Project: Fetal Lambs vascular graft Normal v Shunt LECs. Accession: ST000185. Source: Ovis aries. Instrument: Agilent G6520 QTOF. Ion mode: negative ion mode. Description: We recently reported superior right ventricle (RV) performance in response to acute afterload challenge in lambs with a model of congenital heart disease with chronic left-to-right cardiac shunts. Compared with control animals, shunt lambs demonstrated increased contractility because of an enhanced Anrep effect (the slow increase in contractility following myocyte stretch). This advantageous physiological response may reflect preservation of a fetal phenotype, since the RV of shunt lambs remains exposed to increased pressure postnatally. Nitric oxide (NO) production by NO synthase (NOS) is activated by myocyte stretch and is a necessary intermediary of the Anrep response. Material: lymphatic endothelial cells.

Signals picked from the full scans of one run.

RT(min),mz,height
32.98,249.011,7.7e3
33.01,176.043,2.3e3
33.13,235.012,3.5e3
33.18,192.993,2.2e3
33.18,305.217,1.9e3
33.23,235.003,3.4e3
33.36,311.170,2.0e3
33.43,256.238,2.2e3
33.53,235.009,3.9e3
33.56,248.976,1.6e4
33.78,192.993,2.2e3
33.98,235.010,4.0e3
33.98,311.169,2.1e3
34.06,244.966,3.3e3
34.11,249.015,7.6e3
34.14,305.220,1.8e3
34.34,193.033,1.8e3
34.54,244.964,2.9e3
34.73,193.030,2.0e3
